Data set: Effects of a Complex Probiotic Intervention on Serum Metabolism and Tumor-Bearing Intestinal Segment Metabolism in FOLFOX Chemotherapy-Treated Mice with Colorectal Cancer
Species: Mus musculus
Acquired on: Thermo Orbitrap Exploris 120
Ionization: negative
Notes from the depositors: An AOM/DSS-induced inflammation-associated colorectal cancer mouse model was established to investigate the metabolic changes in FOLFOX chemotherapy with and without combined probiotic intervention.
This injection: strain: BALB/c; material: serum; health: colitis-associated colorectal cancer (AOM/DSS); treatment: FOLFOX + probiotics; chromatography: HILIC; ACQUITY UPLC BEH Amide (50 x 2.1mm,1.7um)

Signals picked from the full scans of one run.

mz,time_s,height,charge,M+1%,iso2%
183.102,40,5.8e5,-,-,-
888.593,40,5.8e5,1,73,-
285.205,40,5.5e5,-,-,-
127.947,40,4.9e5,-,-,-
90.027,40,4.1e5,-,-,-
228.159,40,3.8e5,-,-,-
237.112,40,3.7e5,-,-,-
449.325,40,3.7e5,-,-,-
211.133,40,3.7e5,-,-,-
215.001,40,3.7e5,-,-,-
269.247,40,3.5e5,-,-,-
212.001,40,3.5e5,-,-,-
367.211,40,3.3e5,-,-,-
938.612,40,3.3e5,-,-,-
223.027,40,3.1e5,-,-,-
130.087,40,2.9e5,-,-,-
520.245,40,2.8e5,-,-,-
239.057,40,2.8e5,-,-,-
139.025,40,2.7e5,-,-,-
179.055,40,2.7e5,-,-,-
154.036,40,2.4e5,-,-,-
319.226,40,2.3e5,-,-,-
142.998,40,2.3e5,-,-,-
505.278,40,1.9e5,-,-,-
237.060,40,1.4e6,-,-,-
101.060,40,1.3e6,-,-,-
157.086,40,1.2e6,-,-,-
459.294,40,9.8e5,1,30,-
457.279,40,8.7e5,1,39,-
119.034,40,7.3e5,-,-,-
461.309,40,7.3e5,-,-,-
496.245,40,5.9e5,-,-,-
944.588,40,5.8e5,-,-,-
239.077,40,5.4e5,-,-,-
954.613,40,4.7e5,-,-,-
97.040,40,3.8e5,-,-,-
145.013,40,3.4e5,-,-,-
213.148,40,3.3e5,-,-,-
249.024,40,2.9e5,-,-,-
874.573,40,2.8e5,-,-,-
116.071,40,2.7e5,-,-,-
140.986,40,2.6e5,-,-,-
83.013,40,2.4e5,-,-,-
934.596,41,1.7e6,1,63,-
355.086,41,1.5e6,-,-,-
433.279,41,1.3e6,-,-,-
555.271,41,1.2e6,1,41,-
498.287,41,1.2e6,-,-,-
513.268,41,9.7e5,-,-,-
299.076,41,9.6e5,-,-,-
914.549,41,9.3e5,1,43,-
511.253,41,9.0e5,-,-,-
1012.655,41,7.8e5,1,61,-
281.050,41,7.4e5,-,-,-
132.074,41,7.4e5,-,-,-
942.577,41,7.1e5,-,-,-
369.299,41,6.2e5,-,-,-
119.016,41,6.0e5,-,-,-
994.615,41,5.7e5,1,63,-
250.111,41,5.3e5,-,-,-
962.629,41,5.0e5,-,-,-
405.113,41,4.8e5,-,-,-
214.057,41,4.0e5,-,-,-
960.624,41,3.9e5,-,-,-
223.045,41,3.7e5,-,-,-
880.603,41,3.3e5,-,-,-
325.183,41,3.3e5,-,-,-
268.154,41,3.0e5,-,-,-
153.963,41,2.9e5,-,-,-
557.286,41,2.8e5,-,-,-
98.024,41,2.7e5,-,-,-
162.055,41,2.7e5,-,-,-
881.516,41,2.5e5,-,-,-
529.300,41,2.2e5,-,-,-
761.578,41,1.8e6,1,40,-
986.637,41,1.7e6,1,44,22
331.077,41,1.7e6,1,14,-
335.221,41,1.2e6,-,-,-
257.174,41,1.1e6,-,-,-
871.687,41,8.2e5,-,-,-
335.151,41,7.2e5,2,40,-
926.607,41,6.2e5,-,-,-
531.271,41,6.1e5,-,-,-
483.305,41,5.6e5,-,-,-
337.149,41,5.6e5,-,-,-
184.061,41,5.4e5,-,-,-
455.140,41,5.4e5,-,-,-
309.069,41,5.3e5,-,-,-
270.170,41,4.9e5,-,-,-
76.970,41,4.2e5,-,-,-
349.102,41,4.0e5,-,-,-
296.061,41,3.9e5,-,-,-
325.043,41,3.1e5,-,-,-
875.575,41,2.6e5,-,-,-
856.563,41,2.5e5,-,-,-
511.337,41,2.3e5,-,-,-
924.634,41,2.3e5,-,-,-
250.967,41,2.0e5,-,-,-
245.117,41,1.9e5,-,-,-
187.133,42,1.2e6,-,-,-
447.204,42,6.3e5,-,-,-
228.027,42,5.3e5,-,-,-
857.513,42,5.1e5,1,53,-
403.159,42,2.9e5,-,-,-
185.017,42,2.7e5,-,-,-
946.572,42,2.6e5,-,-,-
860.601,42,2.4e5,-,-,-
453.186,42,1.8e5,-,-,-
579.387,42,1.7e5,-,-,-
290.062,43,1.8e6,1,11,-
172.957,43,1.2e6,-,-,-
155.001,43,8.4e5,-,-,-
215.013,43,8.1e5,-,-,-
297.065,43,5.3e5,-,-,-
267.071,43,3.4e5,-,-,-
859.529,43,2.9e5,-,-,-
103.039,43,2.9e5,-,-,-
963.633,43,2.6e5,-,-,-
190.035,43,2.3e5,-,-,-
191.001,43,2.1e5,-,-,-
91.040,43,1.9e5,-,-,-
465.302,43,1.8e5,-,-,-
156.943,43,1.7e5,-,-,-
509.287,43,1.7e6,1,29,-
116.928,43,1.3e6,-,-,-
232.923,43,4.1e5,-,-,-
511.303,43,3.7e5,-,-,-
151.060,43,3.4e5,-,-,-
843.548,43,2.9e5,-,-,-
309.118,43,2.6e5,-,-,-
102.019,43,2.6e5,-,-,-
753.453,43,1.8e5,-,-,-
133.050,43,1.3e5,-,-,-
321.072,43,1.2e5,-,-,-
180.033,44,9.8e5,-,-,-
91.055,44,7.8e5,-,-,-
313.091,44,6.4e5,-,-,-
455.262,44,1.3e5,-,-,-
216.077,44,1.3e5,-,-,-
351.083,44,1.2e5,-,-,-
315.082,45,1.1e6,-,-,-
140.009,45,8.0e5,-,-,-
135.044,45,4.4e5,-,-,-
97.004,45,1.5e5,-,-,-
249.062,45,3.0e5,-,-,-
942.543,45,1.7e5,-,-,-
887.556,45,1.5e5,-,-,-
793.535,45,1.2e5,-,-,-
944.561,45,1.1e5,-,-,-
124.040,45,8.0e4,-,-,-
507.271,46,1.6e6,1,26,-
870.576,46,6.8e5,-,-,-
261.052,46,6.3e5,-,-,-
871.581,46,6.0e5,-,-,-
901.541,46,5.6e5,1,49,-
869.566,46,4.7e5,-,-,-
751.440,46,3.9e5,1,59,-
894.572,46,3.4e5,-,-,-
926.562,46,3.1e5,1,43,-
778.533,46,2.8e5,-,-,-
537.287,46,2.7e5,-,-,-
982.595,46,2.5e5,-,-,-
93.841,46,2.1e5,-,-,-
957.579,46,2.0e5,-,-,-
930.562,46,1.9e5,-,-,-
355.284,46,1.7e5,-,-,-
245.042,46,1.5e5,-,-,-
94.065,46,1.4e5,-,-,-
974.564,46,1.2e5,-,-,-
96.956,46,1.1e5,-,-,-
777.455,46,1.0e5,-,-,-
218.045,47,8.4e5,1,12,-
954.558,47,2.7e5,-,-,-
835.585,47,2.1e5,-,-,-
850.598,47,2.0e5,-,-,-
998.569,47,1.4e5,-,-,-
922.609,47,1.2e5,-,-,-
153.943,47,8.8e4,-,-,-
483.271,47,4.6e5,1,32,-
789.573,47,4.5e5,1,36,-
970.534,47,1.7e5,-,-,-
291.962,47,7.5e4,-,-,-
896.597,48,9.2e5,1,49,28
868.564,48,9.0e5,-,-,-
920.596,48,4.9e5,-,-,-
87.002,48,3.2e5,-,-,-
956.575,48,2.8e5,-,-,-
187.959,48,2.7e5,-,-,-
895.578,48,2.2e5,-,-,-
137.035,48,2.2e5,-,-,-
87.029,48,2.1e5,-,-,-
972.548,48,1.8e5,1,65,-
271.154,48,1.5e5,-,-,-
931.562,48,1.3e5,1,91,-
221.066,48,1.3e5,-,-,-
93.034,48,1.2e5,-,-,-
253.055,48,1.1e5,-,-,-
184.051,48,1.0e5,-,-,-
280.066,49,1.6e6,-,-,-
892.563,49,1.1e6,1,55,-
287.015,49,4.1e5,-,-,-
127.001,49,3.6e5,-,-,-
834.580,49,3.0e5,-,-,-
253.030,49,1.9e5,-,-,-
955.564,49,1.6e5,-,-,-
297.152,49,1.0e5,-,-,-
353.232,49,4.4e5,-,-,-
239.091,49,2.7e5,-,-,-
876.623,49,1.8e5,-,-,-
162.939,49,1.5e5,-,-,-
235.045,49,1.4e5,-,-,-
211.096,49,1.4e5,-,-,-
856.503,49,1.2e5,-,-,-
293.050,49,1.0e5,-,-,-
365.195,49,1.0e5,-,-,-
375.181,50,1.1e6,1,20,-
341.268,50,1.0e6,-,-,-
359.188,50,6.8e5,-,-,-
171.985,50,6.7e5,-,-,-
369.227,50,5.1e5,1,23,-
184.985,50,4.1e5,-,-,-
321.136,50,3.3e5,-,-,-
135.066,50,2.4e5,-,-,-
112.015,50,2.3e5,-,-,-
897.665,50,1.6e5,-,-,-
226.995,50,1.4e5,-,-,-
344.959,50,1.4e5,-,-,-
236.004,50,1.4e5,-,-,-
295.066,50,1.3e5,-,-,-
157.050,50,1.1e5,-,-,-
279.008,50,7.0e4,-,-,-
146.965,51,1.3e6,-,-,-
255.046,51,8.1e5,-,-,-
266.059,51,7.5e5,-,-,-
195.086,51,6.8e5,-,-,-
339.252,51,6.4e5,-,-,-
331.190,51,3.4e5,-,-,-
921.600,51,2.4e5,-,-,-
281.069,51,1.9e5,-,-,-
223.081,51,1.6e5,-,-,-
257.014,51,1.3e5,-,-,-
319.957,51,1.2e5,-,-,-
448.949,51,1.2e5,-,-,-
517.388,51,1.1e5,-,-,-
169.011,51,1.7e6,-,-,-
212.980,51,1.5e6,1,7,8
174.055,51,4.9e5,-,-,-
899.679,51,3.9e5,1,54,-
300.986,51,3.7e5,-,-,-
170.996,51,3.6e5,-,-,-
227.091,51,3.5e5,-,-,-
278.050,51,3.2e5,-,-,-
254.014,51,3.0e5,-,-,-
329.232,51,2.8e5,-,-,-
432.975,51,1.9e5,-,-,-
165.018,51,1.5e5,-,-,-
261.024,51,1.2e5,-,-,-
417.001,51,1.2e5,-,-,-
144.967,51,1.2e5,-,-,-
417.320,51,1.1e5,-,-,-
360.933,51,8.9e4,-,-,-
903.548,51,8.2e4,-,-,-
338.951,51,7.1e4,-,-,-
200.128,52,6.9e5,-,-,-
244.997,52,5.6e5,-,-,-
272.992,52,4.6e5,-,-,-
307.004,52,3.3e5,-,-,-
299.185,52,3.1e5,-,-,-
365.088,52,2.4e5,-,-,-
322.977,52,2.2e5,-,-,-
138.019,52,1.6e5,-,-,-
285.009,52,1.2e5,-,-,-
377.268,52,1.2e5,-,-,-
907.533,52,1.1e5,-,-,-
218.988,52,8.1e4,-,-,-
363.072,53,2.9e5,-,-,-
208.027,53,1.3e5,-,-,-
155.020,53,1.2e5,-,-,-
251.077,53,1.1e5,-,-,-
263.967,53,8.5e4,-,-,-
173.117,53,5.9e5,-,-,-
257.076,53,3.1e5,-,-,-
433.000,53,2.8e5,-,-,-
345.092,53,2.0e5,-,-,-
324.064,53,2.0e5,-,-,-
192.022,53,1.7e5,-,-,-
229.019,53,1.3e5,-,-,-
296.926,53,1.2e5,-,-,-
980.603,54,3.1e5,1,64,-
392.005,54,1.3e5,-,-,-
783.516,54,1.2e5,-,-,-
1064.585,54,9.7e4,-,-,-
982.621,55,1.4e6,1,66,-
323.002,55,9.2e5,-,-,-
502.028,55,8.8e5,1,15,-
99.008,55,8.0e5,-,-,-
617.270,55,5.4e5,1,33,-
618.953,55,2.6e5,-,-,-
930.591,55,2.6e5,1,60,-
558.996,55,2.4e5,-,-,-
411.009,55,2.3e5,-,-,-
377.195,55,2.3e5,-,-,-
391.284,55,2.0e5,-,-,-
591.351,55,1.1e5,-,-,-
255.580,55,1.1e5,-,-,-
377.051,55,1.0e5,-,-,-
187.041,55,9.7e4,-,-,-
956.604,55,1.8e6,1,52,19
518.002,55,1.4e6,1,15,-
669.019,55,9.6e5,1,22,15
297.982,55,7.2e5,-,-,-
1002.589,55,6.9e5,1,74,22
543.022,55,6.1e5,1,18,-
1006.619,55,5.5e5,1,49,-
527.048,55,5.4e5,1,17,-
978.589,55,5.2e5,1,58,-
139.001,55,3.8e5,-,-,-
121.999,55,3.6e5,-,-,-
873.065,55,3.2e5,-,-,-
1009.703,55,3.1e5,1,50,-
899.595,55,2.9e5,1,63,-
285.963,55,2.8e5,-,-,-
281.087,55,2.8e5,-,-,-
738.022,55,2.7e5,-,-,-
753.996,55,2.1e5,-,-,-
349.057,55,2.0e5,-,-,-
296.955,55,1.9e5,-,-,-
857.090,55,1.7e5,-,-,-
383.014,55,1.7e5,-,-,-
287.961,55,1.7e5,-,-,-
339.057,55,1.6e5,-,-,-
1174.610,55,1.6e5,-,-,-
225.026,55,1.5e5,-,-,-
838.973,55,1.4e5,-,-,-
561.254,55,1.4e5,-,-,-
456.990,55,1.3e5,-,-,-
899.530,55,1.3e5,-,-,-
130.058,55,1.2e5,-,-,-
130.022,55,1.2e5,-,-,-
87.018,55,1.2e5,-,-,-
1004.660,55,1.2e5,1,71,-
587.005,55,1.1e5,-,-,-
411.038,55,1.1e5,-,-,-
334.081,55,9.5e4,-,-,-
248.972,55,9.0e4,-,-,-
257.238,55,8.6e4,-,-,-
86.995,55,8.2e4,-,-,-
154.025,56,1.7e6,1,9,-
279.033,56,6.9e5,-,-,-
533.976,56,5.5e5,1,23,18
137.986,56,4.0e5,-,-,-
335.077,56,3.5e5,-,-,-
889.039,56,2.9e5,-,-,-
186.987,56,2.5e5,-,-,-
127.014,56,2.4e5,-,-,-
339.198,56,1.9e5,-,-,-
355.019,56,1.8e5,-,-,-
1007.689,56,1.5e5,-,-,-
683.099,56,1.4e5,-,-,-
350.088,56,1.2e5,-,-,-
1176.622,56,1.1e5,-,-,-
948.580,56,1.1e5,-,-,-
407.979,56,9.9e4,-,-,-
833.512,56,9.4e4,-,-,-
634.926,56,8.6e4,-,-,-
87.013,57,5.8e5,-,-,-
577.372,57,3.7e5,1,36,-
205.159,57,3.0e5,-,-,-
1030.619,57,2.6e5,1,67,-
294.928,57,1.6e5,-,-,-
210.043,57,1.4e5,-,-,-
490.983,57,1.2e5,-,-,-
312.958,57,1.1e5,-,-,-
277.216,57,9.9e4,-,-,-
718.536,57,8.7e4,-,-,-
281.013,57,8.4e4,-,-,-
206.012,57,3.3e5,-,-,-
424.086,57,2.5e5,-,-,-
602.979,57,2.2e5,-,-,-
1003.656,57,2.1e5,-,-,-
382.113,57,2.0e5,-,-,-
314.063,57,1.7e5,-,-,-
337.075,57,1.4e5,-,-,-
128.046,57,1.4e5,-,-,-
296.984,57,1.4e5,-,-,-
390.954,57,1.1e5,-,-,-
194.045,57,1.1e5,-,-,-
344.984,57,1.1e5,-,-,-
515.027,57,1.1e5,-,-,-
182.988,57,1.1e5,-,-,-
389.031,57,1.0e5,-,-,-
295.007,57,1.0e5,-,-,-
483.910,57,1.0e5,-,-,-
126.019,57,1.0e5,-,-,-
88.040,57,8.1e4,-,-,-
137.024,57,7.8e4,-,-,-
382.959,58,1.8e5,-,-,-
254.989,58,1.6e5,-,-,-
903.550,58,1.1e5,-,-,-
106.041,58,1.0e5,-,-,-
